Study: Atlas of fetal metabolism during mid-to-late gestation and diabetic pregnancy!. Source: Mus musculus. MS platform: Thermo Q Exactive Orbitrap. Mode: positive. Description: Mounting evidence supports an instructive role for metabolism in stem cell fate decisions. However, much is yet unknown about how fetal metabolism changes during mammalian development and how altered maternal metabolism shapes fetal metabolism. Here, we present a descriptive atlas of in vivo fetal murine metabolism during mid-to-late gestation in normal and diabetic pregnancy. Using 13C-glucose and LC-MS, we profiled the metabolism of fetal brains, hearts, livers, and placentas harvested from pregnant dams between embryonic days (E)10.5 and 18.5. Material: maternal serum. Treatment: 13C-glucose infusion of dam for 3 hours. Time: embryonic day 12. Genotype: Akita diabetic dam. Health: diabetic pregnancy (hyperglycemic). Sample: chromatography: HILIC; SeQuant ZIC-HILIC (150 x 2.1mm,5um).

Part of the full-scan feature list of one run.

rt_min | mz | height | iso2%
12.16 | 213.0936 | 2.5e4 | -
12.16 | 493.1778 | 2.2e4 | -
12.16 | 273.0673 | 2.1e4 | -
12.16 | 153.1270 | 1.9e4 | -
12.16 | 285.0681 | 1.8e4 | -
12.16 | 170.0909 | 1.4e4 | -
12.16 | 172.0963 | 1.3e4 | -
12.16 | 416.0263 | 1.2e4 | -
12.16 | 305.0262 | 1.2e4 | -
12.21 | 174.1233 | 6.1e4 | -
12.21 | 413.1629 | 4.5e4 | -
12.21 | 130.1249 | 2.4e4 | -
12.21 | 397.1902 | 2.4e4 | -
12.21 | 351.0441 | 2.1e4 | -
12.21 | 439.2013 | 2.1e4 | -
12.21 | 171.0992 | 2.1e4 | -
12.21 | 335.1853 | 2.0e4 | -
12.21 | 474.1705 | 1.8e4 | -
12.21 | 169.1521 | 1.8e4 | -
12.21 | 293.3489 | 1.5e4 | -
12.21 | 501.1641 | 1.5e4 | -
12.21 | 615.1182 | 1.5e4 | -
12.21 | 139.1114 | 1.4e4 | -
12.21 | 279.1005 | 1.3e4 | -
12.21 | 365.2052 | 9.8e3 | -
12.26 | 147.1610 | 3.6e5 | -
12.26 | 147.0665 | 3.3e5 | -
12.26 | 147.0988 | 1.1e5 | -
12.26 | 369.0546 | 4.4e4 | -
12.26 | 173.1089 | 3.9e4 | -
12.26 | 214.0985 | 3.9e4 | -
12.26 | 212.1755 | 3.7e4 | -
12.26 | 317.2170 | 3.0e4 | -
12.26 | 327.0068 | 2.3e4 | -
12.26 | 225.0893 | 2.2e4 | -
12.26 | 169.0373 | 1.7e4 | -
12.26 | 130.0496 | 1.4e4 | -
12.26 | 449.0207 | 1.3e4 | -
12.26 | 212.0739 | 1.2e4 | -
12.32 | 469.0136 | 2.4e4 | -
12.32 | 128.0704 | 1.6e4 | -
12.32 | 431.0102 | 1.0e4 | -
12.38 | 231.0684 | 4.5e4 | -
12.38 | 363.0449 | 2.5e4 | -
12.38 | 244.1897 | 9.2e3 | -
12.43 | 175.0543 | 1.0e5 | -
12.43 | 157.1219 | 1.5e4 | -
12.43 | 280.1613 | 1.2e4 | -
12.49 | 70.0649 | 5.7e4 | -
12.49 | 365.1871 | 3.8e4 | -
12.49 | 343.2050 | 3.8e4 | -
12.49 | 175.1554 | 2.3e4 | -
12.49 | 217.1790 | 1.2e4 | -
12.54 | 175.1104 | 3.2e5 | -
12.54 | 175.0905 | 2.8e5 | -
12.54 | 175.1248 | 2.0e5 | -
12.54 | 175.1034 | 1.1e5 | -
12.54 | 175.1080 | 9.8e4 | -
12.54 | 175.1057 | 5.7e4 | -
12.54 | 175.0997 | 4.6e4 | -
12.54 | 176.1462 | 3.7e4 | -
12.54 | 177.1115 | 2.2e4 | -
12.54 | 123.0552 | 1.4e4 | -
12.54 | 174.1120 | 1.4e4 | -
12.54 | 212.1169 | 1.2e4 | -
12.54 | 401.2460 | 1.2e4 | -
12.54 | 156.1015 | 1.2e4 | -
12.54 | 90.0916 | 1.2e4 | -
12.54 | 462.1445 | 1.1e4 | -
12.54 | 220.1813 | 1.1e4 | -
12.60 | 175.0565 | 3.6e5 | -
12.60 | 386.2052 | 3.2e5 | -
12.60 | 175.1788 | 2.9e5 | -
12.60 | 175.1263 | 2.7e5 | -
12.60 | 158.0919 | 1.7e5 | -
12.60 | 219.1080 | 1.4e5 | -
12.60 | 175.1345 | 1.2e5 | -
12.60 | 175.1286 | 1.1e5 | -
12.60 | 175.0858 | 9.2e4 | -
12.60 | 175.1309 | 6.9e4 | -
12.60 | 178.1284 | 6.0e4 | -
12.60 | 295.0765 | 5.8e4 | -
12.60 | 130.0972 | 4.0e4 | -
12.60 | 201.1151 | 4.0e4 | -
12.60 | 179.0899 | 3.4e4 | -
12.60 | 317.0585 | 3.1e4 | -
12.60 | 212.1029 | 2.5e4 | -
12.60 | 253.0953 | 2.4e4 | -
12.60 | 475.0377 | 2.3e4 | -
12.60 | 157.1081 | 1.9e4 | -
12.60 | 228.1223 | 1.7e4 | -
12.60 | 379.0503 | 1.7e4 | -
12.60 | 190.0493 | 1.5e4 | -
12.60 | 389.1261 | 1.5e4 | -
12.60 | 169.1331 | 1.3e4 | -
12.60 | 168.1226 | 1.2e4 | -
12.60 | 204.1224 | 1.2e4 | -
12.60 | 368.1948 | 1.1e4 | -
12.60 | 246.1327 | 9.6e3 | -
12.60 | 191.1100 | 9.1e3 | -
